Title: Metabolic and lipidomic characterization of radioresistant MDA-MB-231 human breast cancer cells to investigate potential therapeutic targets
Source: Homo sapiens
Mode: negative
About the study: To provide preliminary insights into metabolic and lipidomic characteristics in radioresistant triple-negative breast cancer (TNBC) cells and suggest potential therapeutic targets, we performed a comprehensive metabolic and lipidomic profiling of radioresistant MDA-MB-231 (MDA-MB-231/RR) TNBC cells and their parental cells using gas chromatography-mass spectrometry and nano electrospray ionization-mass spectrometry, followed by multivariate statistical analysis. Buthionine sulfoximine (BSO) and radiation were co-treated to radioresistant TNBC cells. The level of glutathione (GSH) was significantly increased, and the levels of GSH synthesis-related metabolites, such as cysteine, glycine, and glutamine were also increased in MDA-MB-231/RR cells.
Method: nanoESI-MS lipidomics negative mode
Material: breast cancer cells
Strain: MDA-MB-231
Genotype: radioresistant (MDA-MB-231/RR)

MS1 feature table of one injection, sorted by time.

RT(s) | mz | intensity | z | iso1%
5 | 776.5 | 4.1e3 | - | -
5 | 719.6 | 4.1e3 | 1 | 74
5 | 600.1 | 4.4e3 | - | -
5 | 806.4 | 3.8e3 | - | -
5 | 833.5 | 3.6e3 | - | -
5 | 861.5 | 3.3e3 | - | -
5 | 792.4 | 3.1e3 | - | -
5 | 607.8 | 5.5e3 | - | -
5 | 569.2 | 3.3e3 | - | -
5 | 590.0 | 5.6e3 | - | -
5 | 819.2 | 3.6e3 | - | -
5 | 816.3 | 3.1e3 | - | -
5 | 601.2 | 3.1e3 | - | -
5 | 511.4 | 3.0e3 | - | -
6 | 790.5 | 5.1e3 | - | -
6 | 1086.6 | 3.3e3 | 1 | 77
6 | 887.7 | 6.5e3 | - | -
6 | 810.3 | 4.2e3 | 1 | 76
6 | 626.4 | 3.7e3 | - | -
6 | 624.3 | 3.6e3 | - | -
6 | 834.6 | 4.0e3 | - | -
6 | 722.5 | 4.0e3 | - | -
6 | 632.9 | 3.9e3 | - | -
6 | 810.9 | 3.7e3 | 1 | 68
6 | 1087.0 | 3.4e3 | - | -
6 | 1065.8 | 3.4e3 | - | -
6 | 766.7 | 3.3e3 | 1 | 60
6 | 605.0 | 3.2e3 | - | -
6 | 666.2 | 5.6e3 | - | -
6 | 576.1 | 5.3e3 | - | -
6 | 1013.2 | 3.4e3 | - | -
6 | 831.4 | 3.3e3 | - | -
6 | 1040.7 | 3.0e3 | - | -
6 | 582.8 | 6.8e3 | - | -
6 | 552.1 | 4.9e3 | - | -
6 | 819.4 | 3.8e3 | - | -
6 | 836.5 | 3.6e3 | 1 | 56
6 | 569.2 | 3.1e3 | - | -
6 | 580.2 | 4.9e3 | - | -
6 | 784.8 | 4.4e3 | - | -
